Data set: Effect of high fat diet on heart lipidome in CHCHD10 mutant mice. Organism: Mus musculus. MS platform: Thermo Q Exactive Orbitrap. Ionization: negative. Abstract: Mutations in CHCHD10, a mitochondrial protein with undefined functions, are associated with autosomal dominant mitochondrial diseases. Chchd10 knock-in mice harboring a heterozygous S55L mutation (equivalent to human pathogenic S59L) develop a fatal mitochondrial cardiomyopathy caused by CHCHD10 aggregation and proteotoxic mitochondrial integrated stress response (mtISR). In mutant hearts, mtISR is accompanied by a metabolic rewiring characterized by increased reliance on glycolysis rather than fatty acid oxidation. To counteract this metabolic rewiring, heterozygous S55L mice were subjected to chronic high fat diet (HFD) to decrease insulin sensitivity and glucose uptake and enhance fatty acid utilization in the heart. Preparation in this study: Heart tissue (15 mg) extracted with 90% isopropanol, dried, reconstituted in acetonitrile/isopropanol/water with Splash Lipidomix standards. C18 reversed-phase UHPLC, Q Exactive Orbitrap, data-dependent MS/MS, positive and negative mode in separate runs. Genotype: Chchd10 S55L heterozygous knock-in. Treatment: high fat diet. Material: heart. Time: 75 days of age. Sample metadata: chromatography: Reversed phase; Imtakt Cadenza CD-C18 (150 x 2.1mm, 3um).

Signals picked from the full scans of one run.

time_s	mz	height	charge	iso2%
348	279.2331	8.6e4	1	-
348	613.2316	5.0e4	1	-
349	551.2610	3.5e5	1	-
349	619.2484	1.3e5	1	-
349	552.3313	7.9e4	-	-
349	603.2327	6.6e4	-	-
352	388.2532	3.8e5	1	4
352	592.3284	7.4e4	1	-
353	502.2949	5.0e5	1	-
353	243.1967	2.8e5	1	-
353	255.2332	2.2e5	1	-
353	444.3337	1.2e5	1	-
353	570.2820	6.1e4	-	-
353	512.3210	5.6e4	1	-
353	417.2112	5.0e4	1	-
354	594.2832	2.9e5	1	7
354	611.2733	1.5e5	1	-
354	662.2708	8.3e4	1	-
354	624.2716	6.6e4	1	-
354	646.2530	5.2e4	-	-
356	535.3049	2.2e5	1	7
358	608.3193	2.4e5	1	-
358	480.3102	1.2e5	-	-
358	676.3068	8.4e4	1	-
358	592.3044	8.2e4	-	-
358	530.3029	6.6e4	1	35
358	381.2322	5.3e4	-	-
359	473.2832	4.0e5	1	6
359	620.3226	6.0e4	1	-
360	249.9784	2.7e5	-	-
360	235.9264	2.0e5	-	-
360	522.2861	1.6e5	1	-
360	274.1452	7.8e4	1	-
360	464.2788	6.3e4	1	-
360	225.8977	5.4e4	-	-
360	735.2972	5.2e4	1	-
361	281.2488	4.3e5	1	-
361	470.3491	2.3e5	1	-
361	538.3367	1.2e5	1	-
361	684.3504	7.9e4	1	-
